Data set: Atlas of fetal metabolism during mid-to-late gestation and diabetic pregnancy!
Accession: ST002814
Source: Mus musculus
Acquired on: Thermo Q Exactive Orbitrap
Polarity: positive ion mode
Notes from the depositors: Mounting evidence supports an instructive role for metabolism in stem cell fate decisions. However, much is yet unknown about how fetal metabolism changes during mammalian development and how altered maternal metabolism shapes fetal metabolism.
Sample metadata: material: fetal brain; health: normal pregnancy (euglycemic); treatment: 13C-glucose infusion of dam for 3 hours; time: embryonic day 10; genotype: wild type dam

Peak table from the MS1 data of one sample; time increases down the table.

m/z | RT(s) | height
225.1225 | 786 | 6.0e3
198.0071 | 786 | 5.2e3
171.1202 | 786 | 4.9e3
204.0072 | 786 | 4.5e3
104.0745 | 786 | 4.2e3
197.0085 | 793 | 1.4e4
451.1183 | 793 | 1.3e4
221.0738 | 793 | 3.5e3
223.9540 | 796 | 1.6e4
180.0616 | 796 | 1.0e4
239.9319 | 800 | 8.8e3
116.0021 | 800 | 4.6e3
101.0600 | 800 | 3.7e3
188.9413 | 803 | 3.9e3
201.1122 | 807 | 6.8e3
188.9576 | 807 | 4.3e3
249.1957 | 807 | 4.3e3
183.1378 | 807 | 3.9e3
196.0392 | 810 | 5.0e3
268.8928 | 810 | 4.1e3
104.0824 | 814 | 1.0e4
138.0661 | 814 | 4.2e3
100.0247 | 818 | 4.3e3
143.0483 | 821 | 7.6e3
223.9859 | 821 | 5.2e3
225.0200 | 821 | 4.4e3
161.0959 | 821 | 3.9e3
226.1073 | 821 | 3.9e3
261.1204 | 825 | 3.1e4
145.1082 | 825 | 9.3e3
320.9273 | 825 | 6.9e3
321.9126 | 825 | 4.4e3
257.9322 | 828 | 2.2e5
274.9587 | 828 | 6.6e4
262.8877 | 828 | 6.3e4
212.0117 | 828 | 4.4e4
279.9142 | 828 | 3.5e4
284.8695 | 828 | 3.0e4
212.1161 | 828 | 1.1e4
306.8514 | 828 | 8.8e3
360.9053 | 828 | 7.9e3
325.8957 | 828 | 7.8e3
344.9277 | 828 | 6.2e3
300.8431 | 828 | 6.2e3
469.0197 | 828 | 6.2e3
171.1203 | 828 | 4.7e3
284.9876 | 828 | 4.1e3
161.9985 | 828 | 3.8e3
366.9097 | 832 | 5.2e3
213.1230 | 832 | 4.2e3
309.0943 | 832 | 3.9e3
141.0507 | 836 | 4.4e4
180.0863 | 836 | 8.6e3
120.1020 | 836 | 4.7e3
112.0508 | 836 | 4.4e3
212.1778 | 839 | 4.5e4
342.2012 | 839 | 1.1e4
198.0074 | 839 | 4.3e3
337.8983 | 843 | 1.3e5
354.9248 | 843 | 9.5e4
342.8537 | 843 | 3.6e4
359.8802 | 843 | 3.5e4
364.8356 | 843 | 2.5e4
400.8950 | 843 | 1.2e4
277.0944 | 843 | 9.1e3
405.8494 | 843 | 8.1e3
104.0990 | 843 | 7.1e3
91.0543 | 843 | 4.4e3
101.0600 | 843 | 3.9e3
386.8170 | 846 | 7.4e3
170.1286 | 846 | 4.2e3
196.1176 | 850 | 4.0e3
306.1805 | 850 | 3.4e3
104.0592 | 853 | 7.1e3
171.0884 | 853 | 5.8e3
80.0500 | 853 | 3.8e3
380.1904 | 853 | 3.7e3
123.1169 | 853 | 3.6e3
274.9307 | 857 | 7.9e3
139.0752 | 861 | 4.6e3
140.9970 | 861 | 3.4e3
309.1650 | 864 | 3.7e3
216.1593 | 868 | 4.5e3
215.1572 | 868 | 4.3e3
206.1389 | 868 | 3.7e3
212.0534 | 871 | 1.7e4
123.0072 | 871 | 6.3e3
118.0820 | 871 | 4.7e3
150.0265 | 871 | 4.2e3
230.1743 | 871 | 4.1e3
434.8910 | 875 | 2.1e4
417.8644 | 875 | 8.7e3
497.8872 | 875 | 7.6e3
453.9021 | 875 | 6.8e3
439.8466 | 875 | 6.2e3
304.9361 | 875 | 5.9e3
274.1755 | 875 | 5.4e3
290.9049 | 875 | 5.3e3
186.1852 | 875 | 4.4e3
347.9807 | 875 | 4.3e3
214.1799 | 875 | 3.9e3
156.9905 | 875 | 3.6e3
212.0635 | 878 | 3.6e4
280.9832 | 878 | 9.1e3
256.9830 | 878 | 7.4e3
240.9974 | 878 | 6.1e3
274.0564 | 882 | 1.4e4
432.8866 | 882 | 8.3e3
437.9242 | 882 | 8.2e3
212.1214 | 882 | 6.7e3
124.0039 | 882 | 6.1e3
102.0133 | 882 | 5.8e3
212.0680 | 882 | 5.6e3
223.9797 | 882 | 5.5e3
545.9979 | 882 | 4.9e3
355.9440 | 882 | 4.9e3
169.0857 | 882 | 4.6e3
271.2261 | 882 | 4.0e3
279.0927 | 882 | 4.0e3
212.1276 | 885 | 5.1e4
212.1763 | 885 | 5.0e4
257.1521 | 885 | 2.2e4
212.1368 | 885 | 1.5e4
291.0679 | 885 | 1.4e4
454.8685 | 885 | 6.8e3
427.9313 | 885 | 5.1e3
220.1772 | 885 | 4.7e3
161.0806 | 885 | 4.4e3
212.0150 | 889 | 4.7e4
258.1191 | 889 | 1.5e4
290.0340 | 889 | 1.0e4
171.1721 | 889 | 6.4e3
274.9934 | 892 | 2.3e4
138.0661 | 892 | 4.4e3
284.9875 | 892 | 4.2e3
251.9777 | 896 | 2.0e4
370.9812 | 896 | 1.4e4
311.9442 | 896 | 7.0e3
257.9668 | 896 | 6.6e3
253.9664 | 896 | 4.5e3
250.9937 | 899 | 2.7e4
275.9775 | 899 | 6.8e3
331.9435 | 899 | 6.2e3
352.9707 | 899 | 5.0e3
112.0759 | 899 | 4.9e3
340.0280 | 899 | 4.7e3
204.1595 | 899 | 4.0e3
183.0977 | 899 | 4.0e3
124.0437 | 899 | 3.9e3
288.1951 | 899 | 3.9e3
212.0118 | 903 | 4.4e4
346.9811 | 903 | 2.4e4
378.8997 | 903 | 1.5e4
173.0168 | 903 | 1.5e4
277.9570 | 903 | 1.1e4
195.9740 | 903 | 6.7e3
196.1177 | 903 | 4.4e3
195.0050 | 903 | 4.2e3
177.0858 | 903 | 3.6e3
197.0167 | 907 | 5.8e4
351.9365 | 907 | 2.6e4
96.9577 | 907 | 1.3e4
373.9442 | 907 | 1.2e4
403.9369 | 907 | 7.5e3
294.0246 | 907 | 6.2e3
103.0870 | 907 | 4.5e3
178.1152 | 907 | 4.5e3
80.0500 | 907 | 4.2e3
225.0199 | 907 | 4.2e3
286.2007 | 907 | 4.0e3
112.0508 | 907 | 3.9e3
122.0064 | 910 | 4.1e4
198.0007 | 910 | 3.1e4
269.0039 | 910 | 8.8e3
240.0476 | 910 | 7.4e3
212.0496 | 910 | 7.3e3
313.9542 | 910 | 5.5e3
171.0533 | 910 | 4.4e3
199.0143 | 910 | 4.4e3
203.0525 | 910 | 4.2e3
188.9575 | 910 | 3.8e3
375.9365 | 914 | 1.9e4
419.9140 | 914 | 5.2e3
203.9934 | 914 | 4.8e3
247.9824 | 917 | 8.3e3
199.9797 | 917 | 5.3e3
155.9900 | 917 | 4.8e3
194.0979 | 917 | 4.5e3
245.0194 | 917 | 4.4e3
212.1254 | 921 | 2.6e4
233.9673 | 921 | 1.4e4
239.9638 | 921 | 1.1e4
212.0708 | 921 | 9.8e3
216.0478 | 921 | 7.8e3
260.9971 | 921 | 6.7e3
352.9366 | 921 | 4.5e3
259.9622 | 921 | 4.1e3
174.0008 | 924 | 1.4e4
325.9599 | 924 | 5.6e3
452.8800 | 928 | 8.7e3
